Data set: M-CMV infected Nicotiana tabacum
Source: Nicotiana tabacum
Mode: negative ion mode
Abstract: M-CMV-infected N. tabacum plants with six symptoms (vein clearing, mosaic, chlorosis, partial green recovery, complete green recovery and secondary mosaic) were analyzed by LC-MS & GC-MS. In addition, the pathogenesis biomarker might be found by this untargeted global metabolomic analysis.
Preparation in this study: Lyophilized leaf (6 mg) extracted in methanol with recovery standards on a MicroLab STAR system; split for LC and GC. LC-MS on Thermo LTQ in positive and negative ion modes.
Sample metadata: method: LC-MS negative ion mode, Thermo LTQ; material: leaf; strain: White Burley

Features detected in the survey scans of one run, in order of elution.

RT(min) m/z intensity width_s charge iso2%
1.17 107.0 5.7e3 115 - -
1.17 216.0 5.6e3 2 - -
1.17 494.8 4.0e3 1 1 -
1.17 313.2 2.3e3 2 - -
1.17 303.0 1.8e3 2 - -
1.17 317.2 1.3e3 7 - -
1.17 261.0 1.2e3 4 - -
1.18 279.8 4.1e3 2 - -
1.18 465.9 2.9e3 2 - -
1.18 317.8 2.8e3 2 - -
1.18 294.9 2.8e3 2 - -
1.18 281.0 2.2e3 2 - -
1.18 437.1 2.1e3 1 1 -
1.18 513.9 1.8e3 3 - -
1.18 302.0 1.7e3 2 - -
1.18 331.1 1.2e3 3 1 -
1.18 285.1 8.4e2 3 - -
1.18 240.0 7.6e2 4 - -
1.19 229.9 2.0e3 2 - -
1.20 225.9 4.3e3 2 - -
1.20 278.2 1.2e3 5 - -
1.20 377.0 7.5e2 2 - -
1.21 327.1 1.5e3 4 - -
1.21 470.2 1.2e3 2 1 -
1.22 268.6 8.5e2 3 - -
1.23 190.2 1.8e3 5 - -
1.23 443.2 7.1e2 4 - -
1.24 82.5 1.0e3 5 - -
1.24 467.4 8.4e2 2 - -
1.24 311.3 7.4e2 7 - -
1.25 222.1 2.8e3 4 - -
1.25 282.1 9.9e2 4 - -
1.26 380.2 1.8e3 2 - -
1.27 373.1 2.1e3 3 1 -
1.27 502.9 1.3e3 3 1 -
1.28 433.1 2.1e3 2 - -
1.28 216.1 1.9e3 2 - -
1.28 327.7 1.0e3 2 - -
1.28 665.2 8.1e2 2 - -
1.29 459.0 2.4e3 2 1 -
1.29 396.7 1.1e3 3 - -
1.29 319.1 9.7e2 4 - -
1.29 343.4 9.0e2 8 - -
1.29 193.9 8.9e2 3 - -
1.29 349.2 8.8e2 2 - -
1.30 208.0 5.4e3 2 - -
1.30 217.1 3.5e3 2 - -
1.30 236.2 1.3e3 8 - -
1.30 292.4 7.5e2 2 - -
1.31 170.1 2.5e3 3 - -
1.31 278.3 1.1e3 2 - -
1.32 462.3 7.8e2 2 1 -
1.33 353.2 1.6e3 2 - -
1.33 206.3 8.6e2 9 - -
1.34 142.0 2.8e3 2 - -
1.34 611.1 1.1e3 1 - -
1.34 314.2 8.2e2 5 - -
1.34 311.1 2.2e3 2 - -
1.34 343.0 1.5e3 2 - -
1.34 328.2 1.1e3 3 - -
1.34 421.1 9.5e2 1 1 -
1.34 358.2 8.5e2 4 - -
1.35 160.2 2.0e3 4 - -
1.35 322.0 2.0e3 3 - -
1.35 385.1 1.1e3 3 1 -
1.36 234.1 3.5e3 3 - -
1.36 291.1 2.0e3 2 - -
1.36 226.2 1.2e3 4 - -
1.36 433.2 8.8e2 2 - -
1.36 470.2 8.3e2 3 1 -
1.37 315.0 4.0e3 2 1 -
1.37 509.2 1.9e3 2 - -
1.37 303.2 8.6e2 2 - -
1.37 404.5 8.5e2 2 - -
1.37 681.3 7.7e2 1 - -
1.37 299.2 7.5e2 2 - -
1.37 399.2 5.1e3 2 1 27
1.37 286.7 4.1e3 2 1 -
1.37 288.9 3.8e3 2 1 -
1.37 286.0 3.4e3 2 - -
1.37 304.2 3.0e3 2 - -
1.37 327.0 2.3e3 2 - -
1.37 415.2 1.4e3 2 - -
1.37 416.3 1.0e3 3 - -
1.38 323.2 2.0e3 2 1 -
1.38 321.3 1.2e3 4 - -
1.38 549.0 1.1e3 3 - -
1.38 366.3 1.1e3 2 - -
1.38 533.3 1.1e3 1 1 -
1.38 423.3 9.2e2 3 - -
1.38 381.2 8.8e2 2 - -
1.38 439.4 7.5e2 3 - -
1.38 251.8 7.5e2 5 - -
1.39 194.9 5.6e3 3 - -
1.39 294.7 3.8e3 2 1 -
1.39 205.0 3.5e3 3 - -
1.39 267.1 2.6e3 2 - -
1.39 194.1 2.0e3 5 - -
1.39 250.9 1.9e3 2 - -
1.39 309.1 1.4e3 2 1 -
1.39 419.2 1.3e3 4 1 -
1.39 273.2 1.3e3 2 - -
1.39 367.1 9.8e2 2 - -
1.40 344.0 2.5e3 2 - -
1.41 727.1 9.2e2 3 - -
1.41 82.4 8.7e2 8 - -
1.42 355.1 2.9e3 2 1 -
1.42 325.2 1.3e3 2 - -
1.42 359.1 1.1e3 2 - -
1.43 192.1 3.3e3 5 - -
1.43 235.0 1.4e3 2 - -
1.43 514.4 1.2e3 3 - -
1.43 302.1 9.6e2 2 - -
1.44 280.0 1.8e3 2 - -
1.45 421.3 3.7e3 3 1 -
1.45 382.2 2.4e3 3 - -
1.45 210.2 2.1e3 2 - -
1.45 140.0 1.6e3 3 - -
1.45 308.2 9.0e2 2 - -
1.45 459.8 4.3e3 2 1 -
1.45 271.1 1.1e3 3 - -
1.45 665.2 1.0e3 4 1 -
1.45 384.1 8.8e2 3 - -
1.45 445.6 8.1e2 4 - -
1.46 343.1 2.9e3 2 - -
1.47 281.1 4.5e3 2 - -
1.47 433.1 2.4e3 2 1 21
1.47 277.1 1.6e3 4 1 -
1.48 160.2 1.5e3 7 - -
1.48 236.1 1.3e3 3 - -
1.48 301.2 1.2e3 2 - -
1.49 176.1 1.4e3 4 - -
1.49 352.3 9.3e2 3 - -
1.49 154.0 1.8e3 4 - -
1.50 293.2 5.3e3 2 - -
1.50 192.9 4.0e3 32 - -
1.50 500.2 2.7e3 1 - -
1.50 373.1 9.3e2 4 - -
1.51 245.0 3.6e3 2 - -
1.51 335.2 2.9e3 2 - -
1.51 307.0 1.2e3 3 - -
1.51 305.2 8.1e2 6 - -
1.52 239.0 1.3e3 5 - -
1.52 383.2 1.0e3 2 - -
1.52 444.3 7.5e2 3 - -
1.53 257.1 2.5e3 2 - -
1.53 309.0 9.8e2 2 - -
1.53 890.5 7.6e2 2 1 -
1.54 267.1 3.6e3 3 - -
1.54 367.1 3.4e3 2 1 10
1.54 501.3 3.0e3 4 1 14
1.54 250.2 2.1e3 2 - -
1.54 351.1 8.2e2 2 - -
1.54 389.0 8.0e2 5 - -
1.55 132.2 3.7e3 4 - -
1.55 343.1 2.9e3 2 1 -
1.55 266.7 1.1e3 3 - -
1.55 252.2 7.8e2 5 - -
1.56 359.2 2.6e3 2 1 -
1.56 382.2 1.7e3 2 - -
1.56 285.1 1.1e3 6 - -
1.56 330.1 7.7e2 8 - -
1.56 423.3 7.4e2 5 - -
1.56 638.3 7.2e2 2 - -
1.57 419.1 3.6e3 1 1 -
1.57 727.3 3.5e3 2 1 -
1.57 371.1 1.0e3 4 - -
1.57 302.1 9.3e2 2 - -
1.57 278.4 9.1e2 7 - -
1.57 432.0 8.5e2 2 - -
1.58 469.1 1.3e3 2 - -
1.58 295.1 1.5e3 3 - -
1.58 375.2 8.2e2 3 - -
1.59 250.9 5.7e3 2 - -
1.59 207.0 5.4e3 2 - -
1.59 416.2 8.4e2 2 - -
1.60 170.0 5.8e3 2 - -
1.60 233.1 2.6e3 3 - -
1.60 355.1 2.5e3 2 1 -
1.60 304.8 2.1e3 2 1 -
1.60 268.2 1.8e3 2 - -
1.60 206.1 1.1e3 5 - -
1.60 196.0 1.1e3 6 - -
1.60 270.1 1.0e3 2 - -
1.60 417.0 7.2e2 5 - -
1.61 269.1 2.8e3 2 - -
1.61 181.0 2.2e3 3 - -
1.61 331.3 1.5e3 2 - -
1.61 437.1 1.2e3 2 1 -
1.61 363.0 1.1e3 2 - -
1.61 313.2 9.9e2 2 - -
1.61 234.2 8.8e2 3 - -
1.61 278.0 7.2e2 5 - -
1.61 427.8 7.2e2 2 - -
1.62 377.1 2.7e3 2 1 -
1.62 176.1 2.3e3 2 - -
1.62 414.7 2.3e3 2 - -
1.62 222.0 1.9e3 7 - -
1.62 232.1 5.8e3 2 - -
1.62 175.0 2.8e3 3 - -
1.62 421.2 2.6e3 2 1 -
1.62 208.1 1.3e3 5 - -
1.62 420.7 1.0e3 4 - -
1.62 382.4 7.8e2 3 - -
1.62 335.2 7.7e2 2 - -
1.63 373.0 2.7e3 2 1 -
1.63 380.3 2.0e3 2 1 -
1.63 278.8 1.7e3 5 - -
1.63 325.1 1.5e3 4 - -
1.63 393.1 8.2e2 3 - -
1.64 666.3 3.4e3 2 1 -
1.64 229.1 2.4e3 3 - -
1.64 281.1 1.9e3 3 - -
1.64 331.1 1.8e3 2 - -
1.64 379.2 1.1e3 3 - -
1.66 110.1 1.2e3 5 - -
1.66 367.2 2.8e3 2 - -
1.66 231.1 2.0e3 2 - -
1.66 370.3 1.2e3 2 - -
1.66 392.3 8.3e2 3 - -
1.67 228.1 1.6e3 2 - -
1.67 424.1 1.2e3 2 - -
1.68 154.0 4.6e3 2 - -
1.68 352.2 2.6e3 2 - -
1.68 267.2 1.8e3 2 - -
1.68 266.1 1.7e3 2 - -
1.68 318.7 1.3e3 6 - -
1.68 416.0 9.8e2 2 - -
1.68 391.1 7.9e2 3 - -
1.68 377.1 7.7e2 3 - -
1.69 430.2 5.3e3 1 1 -
1.69 344.0 8.2e2 4 - -
1.70 301.0 6.1e3 2 - -
1.70 344.9 1.1e3 2 - -
1.70 384.1 1.0e3 4 - -
1.70 375.2 9.5e2 4 - -
1.70 341.1 7.6e2 3 - -
1.70 369.2 1.7e3 2 - -
1.70 361.3 7.5e2 2 - -
1.71 367.1 3.5e3 2 1 -
1.71 433.2 1.7e3 2 1 -
1.71 160.2 1.4e3 8 - -
1.72 328.1 1.8e3 3 - -
1.72 307.1 1.6e3 2 - -
1.72 393.1 1.2e3 3 1 -
1.72 419.2 1.1e3 2 - -
1.73 666.4 2.7e3 3 - -
1.73 222.1 2.0e3 4 - -
1.73 351.1 1.8e3 3 - -
1.74 201.1 5.3e3 2 1 -
1.74 246.1 1.3e3 5 - -
1.75 301.1 2.5e3 2 - -
1.75 293.0 2.2e3 2 - -
1.75 217.0 1.9e3 3 - -
1.75 230.1 1.8e3 2 - -
1.75 429.3 1.4e3 1 - -
1.75 257.2 1.2e3 4 - -
1.75 314.9 1.0e3 7 - -
1.75 403.2 1.2e3 3 - -
1.75 388.4 8.0e2 10 - -
1.76 178.2 4.7e3 3 - -
1.76 435.2 8.6e2 3 - -
1.76 258.2 8.6e2 6 - -
1.77 339.1 5.9e3 2 1 -
1.77 318.7 1.1e3 3 - -
1.77 337.2 8.4e2 3 - -
1.78 192.3 2.5e3 2 - -
1.78 447.3 1.6e3 2 - -
1.78 279.0 1.2e3 7 - -
1.78 306.3 8.7e2 3 - -
1.79 233.1 2.2e3 3 - -
1.79 515.2 8.3e2 4 - -
1.80 343.1 5.0e3 1 1 -
1.80 318.5 1.7e3 16 - -
1.80 190.2 1.4e3 22 - -
1.80 361.2 1.2e3 2 - -
1.80 262.3 1.2e3 3 - -
1.80 295.3 9.0e2 5 - -
1.80 414.2 8.1e2 4 - -
1.80 314.2 7.6e2 7 - -
1.81 317.1 4.6e3 2 - -
1.81 330.3 8.0e2 2 - -
1.83 287.2 4.9e3 3 1 -
1.83 327.1 7.8e2 2 - -
1.84 286.9 4.0e3 3 1 -
1.84 280.7 1.0e3 3 - -
1.84 387.1 1.7e3 3 - -
1.84 429.2 1.3e3 2 - -
1.84 379.2 8.7e2 4 - -
1.86 381.2 2.6e3 2 - -
1.87 451.9 1.5e3 2 - -
1.87 295.2 1.5e3 1 - -
1.88 155.1 5.8e3 2 - -
1.88 311.2 3.1e3 2 1 -
1.88 232.1 1.9e3 4 - -
1.88 302.6 1.0e3 3 - -
1.88 393.2 8.2e2 5 - -
1.88 504.2 6.2e3 2 1 -
1.88 433.1 5.0e3 2 1 -
1.88 284.6 2.8e3 5 - -
1.88 329.1 1.5e3 2 - -
1.89 345.1 4.5e3 2 1 -
1.89 405.3 1.0e3 2 - -
1.89 406.3 7.1e2 3 - -
1.90 403.1 2.8e3 2 - -
1.90 304.0 7.4e2 4 - -
1.91 254.3 3.7e3 2 - -
1.91 279.0 3.1e3 2 1 -
1.91 230.1 3.0e3 2 - -
1.91 256.2 2.9e3 4 - -
1.91 243.0 2.0e3 3 - -
1.91 509.2 1.9e3 2 1 -
1.91 384.2 1.8e3 2 - -
1.91 342.1 1.7e3 2 - -
1.91 244.1 1.7e3 2 - -
1.91 385.2 1.7e3 2 - -
1.91 452.1 1.5e3 2 - -
1.91 234.1 1.2e3 3 - -
1.91 343.3 1.2e3 3 - -
1.91 218.0 1.2e3 2 - -
1.91 274.1 1.1e3 2 - -
1.91 317.1 1.0e3 10 - -
1.91 290.0 9.9e2 2 - -
1.91 386.1 8.2e2 3 - -
1.92 242.1 2.1e3 2 - -
1.92 240.1 2.0e3 2 - -
1.92 229.1 1.9e3 2 - -
1.92 315.1 1.9e3 2 - -
1.92 382.2 1.8e3 2 - -
1.92 289.0 1.8e3 2 - -
1.92 231.1 1.8e3 2 - -
1.92 215.1 1.5e3 11 - -
1.92 383.2 1.3e3 2 - -
1.92 317.3 1.3e3 3 - -
1.92 343.0 1.3e3 4 - -
1.92 333.9 1.2e3 2 - -
1.92 352.2 1.1e3 3 - -
1.92 555.5 1.1e3 2 - -
1.92 347.1 1.0e3 2 - -
1.92 443.2 9.2e2 5 - -
1.92 341.3 9.2e2 2 - -
1.92 332.1 8.7e2 2 - -
1.92 556.5 8.2e2 1 - -
1.92 366.3 7.1e2 2 - -
1.92 307.2 3.7e3 2 - -
1.92 333.2 9.2e2 4 - -
1.93 233.1 2.5e3 3 - -
1.93 270.2 2.2e3 2 - -
1.93 373.1 1.2e3 2 - -
1.93 296.2 7.6e2 8 - -
1.93 323.2 7.2e2 2 - -
1.94 222.1 3.2e3 4 - -
1.94 358.3 1.5e3 3 - -
1.94 247.1 1.0e3 3 - -
1.94 457.3 7.8e2 4 - -
1.95 236.0 2.6e3 2 - -
1.95 245.0 1.9e3 3 - -
1.95 258.2 1.3e3 2 - -
1.95 226.0 1.2e3 4 - -
1.95 281.2 1.1e3 6 - -
1.95 260.1 8.8e2 3 - -
1.95 369.2 8.2e2 4 - -
1.95 248.1 7.7e2 2 - -
1.95 398.7 6.2e3 1 1 -
1.95 353.1 4.3e3 2 1 -
1.95 551.3 2.2e3 2 1 -
1.95 403.2 2.0e3 3 1 -
1.95 208.1 1.6e3 3 - -
1.95 176.1 1.5e3 3 - -
1.95 421.1 9.5e2 3 - -
1.95 414.2 7.8e2 8 - -
1.96 544.0 8.4e2 4 - -
1.98 265.1 4.3e3 3 - -
1.98 515.2 3.3e3 2 1 14
1.98 335.1 1.5e3 3 - -
1.98 419.2 1.3e3 3 - -
1.98 257.1 1.1e3 2 - -
1.98 837.1 7.2e2 5 - -
1.99 327.1 5.3e3 2 1 -
1.99 266.0 2.6e3 2 - -
1.99 331.2 2.1e3 2 - -
1.99 330.2 7.1e2 5 - -
2.00 329.1 1.7e3 2 - -
2.00 279.2 8.3e2 4 - -
2.00 504.3 2.5e3 2 - -
2.00 431.4 1.9e3 3 1 23
2.01 398.2 1.5e3 2 - -
2.01 377.2 8.7e2 5 - -
2.01 278.0 8.7e2 4 - -
2.01 399.2 7.4e2 4 - -
2.02 401.3 2.5e3 2 1 -
2.02 481.3 1.7e3 2 1 -
2.02 436.5 1.6e3 4 - -
2.02 309.1 1.1e3 2 - -
2.02 352.3 8.7e2 10 - -
2.03 436.3 3.2e3 2 1 -
2.03 295.0 1.5e3 2 - -
2.03 345.1 1.4e3 3 - -
2.03 592.2 1.0e3 3 - -
2.03 324.7 9.6e2 4 - -
